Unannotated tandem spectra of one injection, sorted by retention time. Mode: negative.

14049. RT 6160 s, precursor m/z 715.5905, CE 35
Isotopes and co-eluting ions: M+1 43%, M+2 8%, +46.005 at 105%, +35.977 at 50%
mz: 699.587; 461.360; 697.573; 462.287; 669.285
Rel. Int.: 999; 426; 38; 34; 34

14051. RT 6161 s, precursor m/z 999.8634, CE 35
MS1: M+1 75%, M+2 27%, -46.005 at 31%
mz: 981.505; 982.484; 869.380; 983.968; 955.559; 645.173; 995.209; 747.832; 669.462; 746.439; 985.486; 924.654; 771.903; 609.737; 719.100
Rel. Int.: 999; 818; 119; 66; 52; 36; 36; 31; 30; 29; 25; 23; 23; 22; 21

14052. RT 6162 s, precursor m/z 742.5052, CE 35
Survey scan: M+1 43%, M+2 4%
mz: 412.259; 413.286; 724.519; 725.617; 698.457
Rel. Int.: 999; 286; 92; 50; 30

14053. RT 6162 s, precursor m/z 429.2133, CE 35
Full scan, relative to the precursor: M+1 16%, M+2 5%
mz: 411.177; 414.259; 393.248; 158.903; 175.866; 143.882; 160.817; 396.297; 161.913; 176.998; 159.918; 385.195; 142.917; 409.207; 399.404; 384.298
Rel. Int.: 999; 262; 196; 151; 99; 98; 90; 69; 65; 42; 31; 30; 29; 27; 23; 21

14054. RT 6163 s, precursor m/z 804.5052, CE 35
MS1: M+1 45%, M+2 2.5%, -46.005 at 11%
mz: 760.400; 788.597; 759.753; 787.696; 761.699; 554.340; 778.350; 676.866; 769.918
Rel. Int.: 999; 199; 171; 120; 46; 44; 40; 24; 20

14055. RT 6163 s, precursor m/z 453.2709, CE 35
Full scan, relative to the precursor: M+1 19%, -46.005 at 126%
mz: 407.311; 435.484; 391.411; 409.469; 408.717; 417.259; 393.453; 395.455; 389.258; 410.770; 311.304; 381.346
Rel. Int.: 999; 506; 381; 145; 81; 70; 70; 66; 52; 26; 22; 20

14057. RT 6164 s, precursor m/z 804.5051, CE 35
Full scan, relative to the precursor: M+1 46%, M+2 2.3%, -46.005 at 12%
mz: 760.532; 759.780; 787.789; 788.596; 761.607; 745.670; 786.764; 778.246; 553.262; 747.811; 741.347; 633.705; 769.749; 554.409; 762.894; 715.917; 661.588; 714.010
Rel. Int.: 999; 313; 282; 201; 110; 50; 49; 38; 35; 31; 29; 29; 27; 25; 24; 23; 21; 21

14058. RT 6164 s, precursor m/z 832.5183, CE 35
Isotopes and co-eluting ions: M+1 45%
mz: 786.475
Rel. Int.: 999

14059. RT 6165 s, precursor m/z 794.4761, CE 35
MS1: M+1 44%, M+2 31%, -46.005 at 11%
mz: 750.503; 731.952; 777.554; 466.234; 778.583
Rel. Int.: 999; 106; 43; 32; 26

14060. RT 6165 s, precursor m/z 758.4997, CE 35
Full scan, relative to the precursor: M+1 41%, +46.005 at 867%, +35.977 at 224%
mz: 712.512; 714.579; 702.581
Rel. Int.: 999; 79; 34

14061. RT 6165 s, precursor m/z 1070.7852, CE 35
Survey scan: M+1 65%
mz: 1024.741; 1056.260; 1052.505; 500.492; 758.868; 982.222; 978.616; 1038.370; 459.212; 985.387; 855.567
Rel. Int.: 999; 176; 89; 30; 29; 23; 23; 22; 22; 21; 21

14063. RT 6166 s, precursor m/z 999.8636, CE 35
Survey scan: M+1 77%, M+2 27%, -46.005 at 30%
mz: 981.529; 982.564; 955.797; 669.252; 605.618; 873.869; 935.761; 885.610; 871.410; 997.838; 916.742; 801.729; 612.321; 853.822; 970.063; 887.640; 529.077; 540.399
Rel. Int.: 999; 941; 82; 70; 67; 52; 46; 45; 43; 43; 42; 42; 41; 41; 40; 40; 36; 35

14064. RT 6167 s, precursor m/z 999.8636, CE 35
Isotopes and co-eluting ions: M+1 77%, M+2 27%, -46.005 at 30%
mz: 982.503; 983.538; 994.531; 972.994; 773.527; 970.752; 814.006; 857.564; 592.593; 872.624; 523.072; 848.792
Rel. Int.: 999; 449; 88; 69; 55; 42; 27; 26; 25; 21; 21; 21

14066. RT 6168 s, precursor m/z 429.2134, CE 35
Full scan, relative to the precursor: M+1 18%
mz: 411.347; 410.745; 414.373; 393.292; 158.950; 143.935; 160.859; 175.981; 396.253; 161.939; 399.167; 176.850; 409.243; 413.732; 385.292; 159.922; 366.694; 142.947
Rel. Int.: 999; 537; 362; 245; 186; 175; 141; 136; 119; 65; 63; 60; 49; 45; 43; 38; 32; 31

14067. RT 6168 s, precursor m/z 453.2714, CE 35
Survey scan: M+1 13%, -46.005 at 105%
mz: 407.305; 435.461; 391.462; 409.399; 393.351; 417.325
Rel. Int.: 999; 200; 113; 78; 29; 22

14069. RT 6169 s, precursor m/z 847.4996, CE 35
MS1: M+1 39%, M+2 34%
mz: 701.429; 683.526; 829.632; 555.459
Rel. Int.: 999; 85; 26; 24

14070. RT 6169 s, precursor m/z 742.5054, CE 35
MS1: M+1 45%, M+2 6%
mz: 412.235; 724.624; 723.637
Rel. Int.: 999; 119; 39

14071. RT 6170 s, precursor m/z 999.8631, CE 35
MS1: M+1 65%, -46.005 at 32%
mz: 983.012; 983.726; 956.656; 954.735; 912.922; 952.008; 943.669; 609.629; 964.688; 586.441; 940.716; 817.653; 937.608
Rel. Int.: 999; 690; 584; 537; 303; 281; 196; 159; 158; 122; 121; 112; 93

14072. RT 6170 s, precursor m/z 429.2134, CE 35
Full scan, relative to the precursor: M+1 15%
mz: 411.247; 393.279; 414.149; 158.937; 396.263; 143.891; 175.951; 160.979; 176.997; 399.257; 385.358; 161.969; 409.278; 366.439; 142.867; 383.471; 159.951
Rel. Int.: 999; 257; 234; 162; 116; 107; 92; 80; 67; 56; 45; 45; 44; 33; 22; 21; 20

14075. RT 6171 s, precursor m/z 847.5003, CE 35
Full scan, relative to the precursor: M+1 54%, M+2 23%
mz: 701.475; 683.569; 829.656
Rel. Int.: 999; 51; 24

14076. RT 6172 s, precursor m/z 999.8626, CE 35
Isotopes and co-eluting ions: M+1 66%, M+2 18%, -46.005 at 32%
mz: 982.538; 746.358; 983.744; 762.759; 980.991; 942.759; 827.740; 928.408; 771.198; 972.663; 851.280; 910.908; 724.896; 914.118; 791.981; 955.336; 938.516; 551.658
Rel. Int.: 999; 272; 271; 170; 147; 117; 114; 111; 93; 80; 79; 73; 69; 69; 69; 59; 55; 54

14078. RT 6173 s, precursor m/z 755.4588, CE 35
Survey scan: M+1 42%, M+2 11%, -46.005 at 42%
mz: 709.178; 701.737; 700.815; 737.664; 736.893; 711.479; 699.567; 716.419; 453.439; 695.458; 447.227; 563.209; 709.818; 429.230; 475.252; 739.978; 710.646; 694.600
Rel. Int.: 999; 605; 184; 145; 78; 67; 47; 45; 42; 37; 33; 32; 32; 31; 31; 30; 29; 28

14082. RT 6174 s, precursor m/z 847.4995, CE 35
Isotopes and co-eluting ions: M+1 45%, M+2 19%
mz: 701.425; 683.417; 829.632
Rel. Int.: 999; 75; 60

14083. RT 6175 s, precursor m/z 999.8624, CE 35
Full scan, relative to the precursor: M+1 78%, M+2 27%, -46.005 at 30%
mz: 983.568; 941.280; 939.562; 957.855; 915.712; 869.471; 479.531; 673.465; 645.394; 919.389; 705.558; 941.986; 443.772; 603.039; 576.058; 973.038; 639.633; 748.003
Rel. Int.: 999; 444; 279; 240; 203; 158; 158; 148; 140; 120; 109; 102; 94; 89; 82; 77; 77; 77

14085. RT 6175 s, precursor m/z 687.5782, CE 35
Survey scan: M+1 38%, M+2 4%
mz: 671.609; 643.776; 645.592; 643.112; 627.570; 629.175; 605.029; 672.757; 653.717; 585.355; 601.600; 630.003; 580.660; 633.579; 616.370; 463.241; 615.164; 545.386
Rel. Int.: 999; 967; 686; 211; 165; 138; 114; 108; 105; 90; 87; 86; 79; 78; 76; 73; 64; 63

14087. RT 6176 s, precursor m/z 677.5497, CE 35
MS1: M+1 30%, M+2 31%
mz: 661.652; 660.855; 619.471; 635.517; 617.620; 621.570; 616.751; 633.618; 591.441; 643.785; 507.575; 643.094; 632.690; 575.482; 605.717; 549.703; 645.704; 634.468
Rel. Int.: 999; 587; 342; 319; 189; 181; 164; 133; 110; 93; 90; 87; 80; 78; 76; 76; 71; 66

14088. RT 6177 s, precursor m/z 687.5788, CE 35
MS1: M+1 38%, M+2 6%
mz: 671.582; 643.703; 645.619; 642.855; 629.110; 629.867; 627.406; 653.378; 604.857; 628.090; 631.239; 647.708; 619.112; 644.656; 641.809; 673.779; 672.704; 545.323
Rel. Int.: 999; 954; 888; 279; 222; 217; 159; 138; 126; 119; 110; 105; 102; 93; 86; 79; 78; 69

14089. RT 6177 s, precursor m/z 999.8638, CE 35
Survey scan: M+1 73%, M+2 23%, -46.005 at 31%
mz: 983.616; 773.822; 885.863; 984.700; 745.846; 785.865; 939.621; 921.861; 958.026; 625.839; 575.768; 537.432; 826.063; 963.557; 771.307; 671.766
Rel. Int.: 999; 169; 139; 137; 117; 106; 92; 83; 68; 59; 59; 51; 51; 48; 47; 40

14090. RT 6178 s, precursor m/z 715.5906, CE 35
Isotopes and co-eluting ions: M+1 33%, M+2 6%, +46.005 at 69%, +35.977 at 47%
mz: 699.652; 461.377; 669.656
Rel. Int.: 999; 438; 27

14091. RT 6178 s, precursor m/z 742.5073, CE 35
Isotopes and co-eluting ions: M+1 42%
mz: 412.248; 724.588; 723.348
Rel. Int.: 999; 119; 30

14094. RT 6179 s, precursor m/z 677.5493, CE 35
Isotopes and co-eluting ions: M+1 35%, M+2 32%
mz: 661.565; 660.520; 617.772; 634.841; 635.575; 616.849; 621.064; 621.848; 591.485; 633.672; 619.469; 605.576; 632.323; 643.605; 642.988; 551.364; 575.422; 507.522
Rel. Int.: 999; 399; 231; 214; 158; 148; 137; 124; 109; 104; 86; 82; 76; 74; 70; 56; 55; 51

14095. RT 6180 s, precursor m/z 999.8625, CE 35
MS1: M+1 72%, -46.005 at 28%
mz: 957.764; 983.624; 984.479; 604.133; 944.265; 445.428; 611.468; 941.779; 627.337; 759.761; 649.532; 815.561; 831.754; 966.131; 853.536; 785.522; 747.301; 668.514
Rel. Int.: 999; 965; 846; 724; 468; 468; 416; 394; 370; 316; 286; 266; 252; 245; 214; 204; 200; 194

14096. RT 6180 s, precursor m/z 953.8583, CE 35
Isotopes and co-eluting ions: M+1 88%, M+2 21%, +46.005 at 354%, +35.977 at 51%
mz: 937.846; 699.622
Rel. Int.: 999; 842

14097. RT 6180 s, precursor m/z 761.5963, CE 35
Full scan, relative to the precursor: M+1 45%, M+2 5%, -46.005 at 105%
mz: 743.534; 715.662; 717.656; 745.715; 507.275; 699.767; 744.860; 716.765; 746.688; 725.730; 703.452; 508.430; 689.701; 701.722; 687.057; 614.041; 741.007; 599.667
Rel. Int.: 999; 351; 321; 320; 308; 270; 228; 177; 152; 131; 118; 103; 89; 82; 62; 61; 58; 56

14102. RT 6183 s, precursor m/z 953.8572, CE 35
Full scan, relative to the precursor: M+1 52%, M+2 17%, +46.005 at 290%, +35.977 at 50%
mz: 937.896; 699.650
Rel. Int.: 999; 774

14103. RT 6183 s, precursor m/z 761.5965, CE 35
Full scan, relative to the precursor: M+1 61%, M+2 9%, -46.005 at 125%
mz: 743.658; 717.609; 507.344; 715.550; 699.460; 746.570; 744.699; 745.628; 725.609; 508.284; 701.834; 703.653; 591.743; 716.808; 687.831; 645.669; 481.442; 719.726
Rel. Int.: 999; 490; 373; 276; 244; 240; 235; 201; 163; 120; 114; 98; 90; 79; 76; 63; 62; 58

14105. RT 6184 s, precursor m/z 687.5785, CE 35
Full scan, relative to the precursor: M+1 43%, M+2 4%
mz: 641.611; 643.567; 669.518; 671.523
Rel. Int.: 999; 34; 32; 24

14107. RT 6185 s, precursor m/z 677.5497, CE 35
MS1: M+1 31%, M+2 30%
mz: 659.541; 633.629; 615.725; 631.653; 658.772; 617.281; 641.489; 613.004; 632.688; 619.215; 593.224; 619.849; 603.620; 573.368; 575.573; 571.809; 545.475; 635.444
Rel. Int.: 999; 416; 409; 195; 147; 130; 108; 108; 107; 78; 70; 55; 55; 51; 50; 45; 37; 34

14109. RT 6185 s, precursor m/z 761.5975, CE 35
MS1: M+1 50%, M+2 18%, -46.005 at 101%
mz: 743.612; 717.716; 507.304; 744.570; 699.827; 746.459; 715.502; 745.609; 716.668; 508.305; 725.566; 701.957; 619.569; 704.042; 703.340; 741.063; 673.697; 701.144
Rel. Int.: 999; 497; 468; 293; 289; 281; 279; 237; 201; 192; 170; 144; 104; 103; 92; 85; 72; 62

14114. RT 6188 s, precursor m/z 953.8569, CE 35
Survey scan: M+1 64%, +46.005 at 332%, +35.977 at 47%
mz: 937.900; 699.591
Rel. Int.: 999; 834

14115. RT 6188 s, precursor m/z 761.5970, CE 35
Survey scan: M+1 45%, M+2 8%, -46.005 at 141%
mz: 743.674; 507.327; 717.734; 745.645; 746.705; 699.567; 744.784; 715.415; 740.991; 742.683; 703.867; 508.350; 716.695; 701.722; 677.937; 725.631; 681.586; 643.342
Rel. Int.: 999; 658; 550; 533; 515; 374; 299; 266; 221; 200; 187; 160; 157; 148; 133; 108; 107; 102

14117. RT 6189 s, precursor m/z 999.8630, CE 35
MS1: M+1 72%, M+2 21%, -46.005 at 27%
mz: 982.644; 981.606; 453.522; 938.188; 963.673; 909.749; 748.514; 835.667; 973.277; 955.060; 782.576; 983.465; 955.897; 853.407; 801.659
Rel. Int.: 999; 957; 740; 305; 208; 192; 186; 164; 163; 133; 120; 103; 89; 81; 74

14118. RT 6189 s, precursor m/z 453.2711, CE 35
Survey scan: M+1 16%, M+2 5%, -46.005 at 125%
mz: 407.328; 435.310; 391.441; 409.422; 395.421
Rel. Int.: 999; 156; 83; 38; 34

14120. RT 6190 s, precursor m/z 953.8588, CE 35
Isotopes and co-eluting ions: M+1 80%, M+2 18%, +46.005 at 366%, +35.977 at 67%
mz: 937.831; 699.586
Rel. Int.: 999; 754

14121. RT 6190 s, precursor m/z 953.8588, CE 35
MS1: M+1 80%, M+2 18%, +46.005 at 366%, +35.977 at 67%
mz: 938.824; 700.669; 699.541
Rel. Int.: 999; 585; 191

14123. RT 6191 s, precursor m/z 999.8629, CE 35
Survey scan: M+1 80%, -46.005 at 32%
mz: 981.643; 982.764; 933.816; 779.922; 896.055; 937.955; 563.279; 669.243
Rel. Int.: 999; 563; 196; 132; 111; 105; 82; 61

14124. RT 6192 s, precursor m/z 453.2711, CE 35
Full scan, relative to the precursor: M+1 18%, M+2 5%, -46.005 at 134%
mz: 407.256; 435.470; 391.446; 395.468
Rel. Int.: 999; 166; 82; 34

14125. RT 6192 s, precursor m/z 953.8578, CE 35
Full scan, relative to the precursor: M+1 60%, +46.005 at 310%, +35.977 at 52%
mz: 938.942; 700.701; 699.778; 938.277
Rel. Int.: 999; 760; 438; 272

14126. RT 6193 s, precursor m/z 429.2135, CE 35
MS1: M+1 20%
mz: 411.250; 393.185; 414.278; 158.986; 143.950; 160.914; 175.968; 396.070; 409.306; 161.991; 142.988; 368.285; 399.459; 176.904; 160.046; 382.393; 366.328; 354.386
Rel. Int.: 999; 246; 225; 162; 122; 92; 91; 82; 80; 73; 50; 43; 32; 31; 31; 26; 25; 25

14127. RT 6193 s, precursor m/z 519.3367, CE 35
mz: 501.386; 503.372; 475.386; 502.384; 504.424; 265.052; 476.360; 477.394; 266.164; 465.368; 463.456
Rel. Int.: 999; 452; 351; 348; 170; 155; 121; 28; 23; 23; 22

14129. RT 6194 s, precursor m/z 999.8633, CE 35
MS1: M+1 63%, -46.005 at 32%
mz: 981.651; 982.631; 843.714; 941.526; 871.515; 641.371; 727.179; 939.671; 760.789; 715.249; 717.563; 956.519; 786.457; 953.833; 734.325; 668.562; 938.149
Rel. Int.: 999; 723; 376; 227; 186; 163; 127; 124; 113; 98; 92; 87; 67; 56; 56; 56; 41

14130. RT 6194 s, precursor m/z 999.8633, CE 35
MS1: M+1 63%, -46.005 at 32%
mz: 982.473; 956.597; 890.797; 687.649; 620.049; 379.767; 670.251; 636.478; 842.483; 940.529; 928.664; 489.329; 774.502; 763.637; 690.518; 983.096
Rel. Int.: 999; 586; 445; 249; 212; 146; 139; 132; 132; 129; 116; 99; 91; 90; 74; 46

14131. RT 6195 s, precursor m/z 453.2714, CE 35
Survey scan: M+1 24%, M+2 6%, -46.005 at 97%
mz: 407.305; 435.390; 391.426; 408.950; 434.678; 395.401
Rel. Int.: 999; 167; 101; 45; 42; 34

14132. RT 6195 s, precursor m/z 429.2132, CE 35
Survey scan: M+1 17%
mz: 411.373; 414.286; 393.201; 410.464; 143.925; 158.893; 175.957; 396.332; 161.928; 160.928; 176.991; 142.915; 409.322; 399.108; 159.831
Rel. Int.: 999; 256; 191; 179; 130; 126; 99; 65; 65; 64; 58; 37; 35; 31; 26

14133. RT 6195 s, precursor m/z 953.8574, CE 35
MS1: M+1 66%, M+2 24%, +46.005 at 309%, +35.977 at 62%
mz: 938.820; 700.694; 699.711
Rel. Int.: 999; 566; 227

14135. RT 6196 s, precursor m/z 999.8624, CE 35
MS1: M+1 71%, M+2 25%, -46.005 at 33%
mz: 983.627; 982.557; 797.410; 880.503; 816.014; 886.068; 992.220; 767.626; 956.335; 664.406; 803.648; 955.054; 486.264; 612.531
Rel. Int.: 999; 409; 381; 265; 246; 166; 148; 140; 133; 131; 131; 107; 96; 87

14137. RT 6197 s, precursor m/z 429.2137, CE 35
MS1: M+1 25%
mz: 411.350; 414.239; 410.476; 393.219; 175.879; 158.823; 396.263; 160.935; 143.989; 176.952; 161.955; 366.444; 159.912; 399.388; 409.045; 142.893; 383.115
Rel. Int.: 999; 300; 196; 159; 155; 118; 103; 86; 83; 65; 40; 37; 33; 32; 26; 22; 22

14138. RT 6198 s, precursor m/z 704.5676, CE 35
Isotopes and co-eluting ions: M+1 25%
mz: 686.620; 685.562; 659.666; 687.661; 660.677; 449.452; 688.570; 641.661; 450.441; 448.732; 642.739; 643.545; 689.452; 644.346; 650.412; 661.695; 631.907; 658.341
Rel. Int.: 999; 930; 805; 607; 424; 397; 341; 288; 195; 124; 124; 122; 114; 102; 93; 85; 82; 55

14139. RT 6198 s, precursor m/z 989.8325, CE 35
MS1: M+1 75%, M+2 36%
mz: 971.871; 577.643; 943.499; 294.231; 709.639; 927.798; 758.298; 747.510; 761.548; 969.144; 932.618; 913.708; 985.380; 833.841
Rel. Int.: 999; 810; 617; 315; 300; 299; 263; 225; 219; 182; 164; 164; 150; 135

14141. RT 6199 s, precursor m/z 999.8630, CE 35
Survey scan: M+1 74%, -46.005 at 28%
mz: 982.243; 731.048; 846.995; 855.512; 830.687; 794.112; 879.538; 967.144; 957.198; 344.248; 480.582; 961.071; 505.012; 682.563; 805.363; 674.280; 983.639
Rel. Int.: 999; 518; 344; 343; 280; 276; 255; 237; 185; 165; 145; 145; 125; 114; 103; 100; 95

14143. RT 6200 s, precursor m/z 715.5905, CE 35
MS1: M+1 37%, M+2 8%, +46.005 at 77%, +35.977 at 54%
mz: 699.547; 461.347; 669.673
Rel. Int.: 999; 463; 29

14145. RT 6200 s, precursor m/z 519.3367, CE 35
mz: 501.370; 503.417; 502.396; 475.388; 265.105; 504.455; 476.297; 463.374; 465.280; 477.243; 266.112
Rel. Int.: 999; 380; 347; 333; 140; 134; 107; 34; 33; 23; 21

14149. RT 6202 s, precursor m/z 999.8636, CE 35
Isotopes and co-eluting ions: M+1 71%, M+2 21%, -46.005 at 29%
mz: 984.489; 470.957; 903.816; 946.719; 965.787; 992.409; 957.873; 899.816; 983.564; 670.012; 617.862; 697.439; 942.027; 917.856; 829.906; 993.437; 427.519; 932.907
Rel. Int.: 999; 796; 709; 566; 566; 485; 452; 414; 414; 371; 368; 353; 299; 285; 285; 269; 257; 228

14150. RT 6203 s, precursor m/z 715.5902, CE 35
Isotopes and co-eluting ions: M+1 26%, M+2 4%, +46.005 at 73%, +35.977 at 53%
mz: 699.637; 461.467; 669.675; 679.385
Rel. Int.: 999; 432; 24; 20

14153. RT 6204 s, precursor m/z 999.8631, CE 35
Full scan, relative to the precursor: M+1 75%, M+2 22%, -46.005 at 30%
mz: 983.650; 941.864; 958.196; 765.763; 565.506; 839.831; 939.955; 801.919; 617.673; 687.506; 984.507; 753.999; 942.813; 934.968; 597.552; 819.751; 755.123; 773.672
Rel. Int.: 999; 285; 205; 158; 154; 125; 117; 93; 91; 82; 82; 73; 62; 62; 56; 46; 41; 36

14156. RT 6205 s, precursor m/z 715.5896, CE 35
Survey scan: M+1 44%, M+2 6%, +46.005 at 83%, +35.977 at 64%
mz: 699.614; 461.403; 697.579; 679.347
Rel. Int.: 999; 406; 27; 21

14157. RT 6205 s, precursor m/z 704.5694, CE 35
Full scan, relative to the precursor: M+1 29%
mz: 686.656; 687.549; 685.663; 660.734; 659.671; 688.559; 450.405; 650.468; 658.544; 642.541; 448.892; 641.689; 636.357; 452.541; 666.271; 661.802; 668.125; 643.776
Rel. Int.: 999; 959; 723; 439; 409; 334; 198; 136; 118; 115; 114; 93; 66; 55; 54; 50; 49; 48

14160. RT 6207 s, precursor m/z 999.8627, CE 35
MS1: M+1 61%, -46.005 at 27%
mz: 983.724; 957.761; 962.079; 691.763; 773.759; 927.654; 984.554; 877.592; 947.714; 800.349; 491.871; 946.304; 839.472; 942.110; 965.993; 911.969; 772.808; 943.888
Rel. Int.: 999; 206; 192; 179; 172; 157; 131; 130; 123; 117; 110; 110; 109; 108; 96; 76; 76; 68

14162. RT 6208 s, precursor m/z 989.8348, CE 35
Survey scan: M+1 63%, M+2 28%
mz: 971.733; 581.210; 945.749; 437.779; 663.819; 951.108; 633.607; 801.217; 789.823; 959.644
Rel. Int.: 999; 220; 153; 139; 124; 96; 91; 76; 70; 64

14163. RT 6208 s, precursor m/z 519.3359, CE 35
mz: 501.391; 502.526; 503.393; 475.388; 504.402; 265.137; 476.339; 477.372; 474.772; 266.138
Rel. Int.: 999; 397; 347; 342; 159; 139; 112; 32; 25; 20

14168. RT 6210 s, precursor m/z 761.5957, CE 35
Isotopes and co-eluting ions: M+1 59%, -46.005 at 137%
mz: 743.617; 507.281; 717.791; 746.549; 745.561; 715.688; 699.799; 744.497; 725.769; 701.424; 716.937; 741.117; 508.299; 703.452; 693.054; 731.571; 479.297; 577.339
Rel. Int.: 999; 380; 364; 329; 223; 205; 193; 168; 134; 121; 80; 72; 71; 67; 65; 52; 51; 45

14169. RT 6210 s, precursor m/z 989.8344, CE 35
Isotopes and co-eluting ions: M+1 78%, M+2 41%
mz: 971.797; 605.364; 861.650; 945.709; 951.076; 359.260; 860.063; 925.524; 929.767; 329.035; 926.542
Rel. Int.: 999; 575; 447; 422; 366; 321; 300; 287; 256; 214; 123

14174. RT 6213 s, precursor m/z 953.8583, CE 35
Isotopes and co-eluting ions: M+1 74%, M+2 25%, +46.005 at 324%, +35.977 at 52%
mz: 937.813; 699.705
Rel. Int.: 999; 776

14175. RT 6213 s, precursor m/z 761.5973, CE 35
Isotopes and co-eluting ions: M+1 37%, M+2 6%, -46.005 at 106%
mz: 743.598; 507.288; 744.626; 717.233; 745.396; 746.408; 508.285; 717.928; 699.751; 701.257; 715.845; 725.796; 673.666; 693.504; 703.694; 675.533; 715.171; 705.563
Rel. Int.: 999; 424; 325; 273; 201; 201; 179; 140; 136; 116; 99; 87; 79; 76; 65; 52; 47; 45

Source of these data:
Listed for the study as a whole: Petroselinum crispum, blank sample
Acquired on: LTQ-FT (Thermo Fisher Scientific)
Sample: organism: Petroselinum crispum; tissue: shoot; treatment: greenhouse grown
Project: LC-MS analysis of parsley
Repository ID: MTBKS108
